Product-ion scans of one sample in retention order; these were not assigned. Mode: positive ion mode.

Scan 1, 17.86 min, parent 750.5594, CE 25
88.1127 (rel. 100)
111.9559 (rel. 4)
142.0755 (rel. 3)
144.9704 (rel. 3)
164.0322 (rel. 3)
222.1767 (rel. 4)
261.0484 (rel. 3)
448.1529 (rel. 3)
621.0572 (rel. 3)
718.2968 (rel. 4)

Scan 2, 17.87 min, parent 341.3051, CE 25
95.0861 (rel. 100)
109.1015 (rel. 75)
299.2600 (rel. 57)
341.3037 (rel. 52)

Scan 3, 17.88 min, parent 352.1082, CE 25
102.1283 (rel. 100)

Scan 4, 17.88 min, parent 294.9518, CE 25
95.0857 (rel. 13)
222.8980 (rel. 15)
231.2126 (rel. 14)
277.2177 (rel. 32)
294.9514 (rel. 100)

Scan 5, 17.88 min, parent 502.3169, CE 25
78.5912 (rel. 10)
88.1128 (rel. 100)
93.9587 (rel. 10)
97.4812 (rel. 60)
161.6625 (rel. 9)
219.7402 (rel. 10)
449.5073 (rel. 10)

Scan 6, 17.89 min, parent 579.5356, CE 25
81.0704 (rel. 30)
83.0863 (rel. 25)
83.9337 (rel. 11)
85.1019 (rel. 35)
95.0860 (rel. 39)
97.1018 (rel. 21)
109.1015 (rel. 24)
346.9772 (rel. 12)
579.5304 (rel. 100)

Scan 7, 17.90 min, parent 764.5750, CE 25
102.1283 (rel. 100)

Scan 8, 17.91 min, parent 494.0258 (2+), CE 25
97.4802 (rel. 18)
141.1015 (rel. 22)
182.6705 (rel. 12)
184.1453 (rel. 14)
282.3155 (rel. 100)
283.3208 (rel. 16)
327.3724 (rel. 32)
333.6295 (rel. 14)
337.8473 (rel. 15)
472.5060 (rel. 100)
473.0034 (rel. 33)
485.5102 (rel. 28)
494.0217 (rel. 42)
565.6355 (rel. 26)
660.6773 (rel. 26)
705.7371 (rel. 58)
851.6857 (rel. 15)

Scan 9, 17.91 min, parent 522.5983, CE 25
112.9695 (rel. 2)
184.0753 (rel. 3)
225.7482 (rel. 2)
413.0148 (rel. 2)
522.5978 (rel. 100)

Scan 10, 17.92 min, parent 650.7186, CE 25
149.1396 (rel. 11)
155.0572 (rel. 13)
265.1277 (rel. 12)
274.8226 (rel. 12)
282.3154 (rel. 100)
520.5823 (rel. 35)
538.5880 (rel. 18)
650.7161 (rel. 22)

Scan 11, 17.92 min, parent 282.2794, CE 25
80.9485 (rel. 20)
81.0708 (rel. 15)
83.0864 (rel. 12)
84.9783 (rel. 9)
85.1019 (rel. 10)
97.1017 (rel. 12)
105.0317 (rel. 9)
111.1173 (rel. 11)
148.9773 (rel. 10)
247.2422 (rel. 13)
265.2517 (rel. 13)
282.2787 (rel. 100)

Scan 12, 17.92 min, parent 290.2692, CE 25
204.8916 (rel. 4)
242.2474 (rel. 18)
290.2672 (rel. 100)

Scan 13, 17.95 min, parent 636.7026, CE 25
86.0748 (rel. 6)
130.1451 (rel. 6)
132.8989 (rel. 7)
156.9545 (rel. 7)
268.3009 (rel. 7)
273.0428 (rel. 6)
285.0231 (rel. 6)
286.3111 (rel. 13)
310.3466 (rel. 100)
314.3408 (rel. 12)
324.2457 (rel. 6)
377.4346 (rel. 7)
492.5561 (rel. 8)
520.5817 (rel. 93)
548.6113 (rel. 28)
636.7005 (rel. 38)

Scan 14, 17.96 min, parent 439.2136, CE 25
88.1127 (rel. 48)
89.0602 (rel. 4)
92.6637 (rel. 3)
92.6762 (rel. 3)
97.4795 (rel. 5)
97.4846 (rel. 6)
102.1282 (rel. 100)
119.6047 (rel. 3)

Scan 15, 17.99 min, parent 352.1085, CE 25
102.1282 (rel. 100)

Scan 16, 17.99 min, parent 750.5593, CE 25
88.1127 (rel. 100)
103.9071 (rel. 3)
111.0571 (rel. 3)
390.0019 (rel. 3)
469.7031 (rel. 3)
535.2515 (rel. 4)
580.5458 (rel. 4)
598.4873 (rel. 3)

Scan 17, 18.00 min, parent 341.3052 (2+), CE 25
81.0703 (rel. 22)
83.2142 (rel. 15)
88.9392 (rel. 16)
95.0861 (rel. 27)
97.4841 (rel. 100)
141.0911 (rel. 24)
169.3660 (rel. 19)
184.1212 (rel. 17)
212.4790 (rel. 16)
275.6597 (rel. 20)
299.2595 (rel. 32)
341.3056 (rel. 47)

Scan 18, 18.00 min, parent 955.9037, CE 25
123.9372 (rel. 5)
142.9279 (rel. 6)
158.0271 (rel. 5)
302.2213 (rel. 6)
418.3423 (rel. 7)
543.2892 (rel. 6)
708.6158 (rel. 6)
955.9026 (rel. 100)

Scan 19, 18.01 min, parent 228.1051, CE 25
83.0861 (rel. 2)
95.0860 (rel. 6)
97.1018 (rel. 2)
109.1015 (rel. 3)
175.1483 (rel. 3)
186.0580 (rel. 8)
228.1048 (rel. 100)

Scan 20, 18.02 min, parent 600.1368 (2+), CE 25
89.0603 (rel. 6)
92.6825 (rel. 1)
97.4794 (rel. 1)
97.4848 (rel. 3)
113.8381 (rel. 1)
133.0862 (rel. 5)
134.3019 (rel. 1)
154.7181 (rel. 2)
177.1119 (rel. 2)
205.5423 (rel. 1)
222.8971 (rel. 1)
338.8414 (rel. 2)
341.8166 (rel. 2)
372.6342 (rel. 1)
415.2510 (rel. 2)
522.5990 (rel. 2)
600.1366 (rel. 100)
713.8020 (rel. 2)
771.8637 (rel. 1)

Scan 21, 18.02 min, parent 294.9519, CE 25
90.9773 (rel. 22)
294.9517 (rel. 100)

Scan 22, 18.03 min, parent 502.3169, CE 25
88.1127 (rel. 100)
101.8678 (rel. 7)
142.8335 (rel. 8)
426.2281 (rel. 8)

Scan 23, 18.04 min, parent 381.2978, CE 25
125.9234 (rel. 31)
195.9522 (rel. 42)
220.7872 (rel. 37)
292.7464 (rel. 37)
323.9198 (rel. 40)
381.3006 (rel. 100)

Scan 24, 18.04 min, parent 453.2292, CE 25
102.1283 (rel. 100)

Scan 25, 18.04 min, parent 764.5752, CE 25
102.1283 (rel. 100)

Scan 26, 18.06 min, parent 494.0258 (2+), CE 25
90.9929 (rel. 13)
97.4800 (rel. 19)
118.3483 (rel. 12)
121.4064 (rel. 13)
129.5216 (rel. 15)
282.3153 (rel. 100)
327.3729 (rel. 27)
353.3718 (rel. 26)
472.5049 (rel. 79)
473.0051 (rel. 40)
705.7300 (rel. 51)

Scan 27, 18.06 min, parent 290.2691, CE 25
122.0812 (rel. 6)
171.1113 (rel. 3)
242.2476 (rel. 14)
277.7868 (rel. 4)
290.2676 (rel. 100)

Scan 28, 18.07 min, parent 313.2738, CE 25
80.9486 (rel. 39)
81.0707 (rel. 32)
88.8658 (rel. 28)
93.0644 (rel. 31)
95.0861 (rel. 75)
109.1012 (rel. 29)
123.1166 (rel. 48)
144.1192 (rel. 27)
271.2261 (rel. 42)
313.2728 (rel. 100)

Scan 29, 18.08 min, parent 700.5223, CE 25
125.0243 (rel. 3)
182.1546 (rel. 3)
199.0329 (rel. 4)
700.5221 (rel. 100)

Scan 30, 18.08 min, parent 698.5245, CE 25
77.6134 (rel. 6)
97.4832 (rel. 13)
101.6604 (rel. 4)
120.7722 (rel. 4)
171.5162 (rel. 4)
205.5695 (rel. 4)
214.0804 (rel. 4)
587.5739 (rel. 5)
698.5237 (rel. 100)

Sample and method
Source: Homo sapiens
MS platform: Thermo Q Exactive Orbitrap
Genotype: STBD1 knockdown (shSTBD1)
Material: renal cancer cells
Medium: DMEM with 10% fetal bovine serum
Method: positive ion mode
Strain: RCC4
Extract: methanol-chloroform lipid extraction
Study: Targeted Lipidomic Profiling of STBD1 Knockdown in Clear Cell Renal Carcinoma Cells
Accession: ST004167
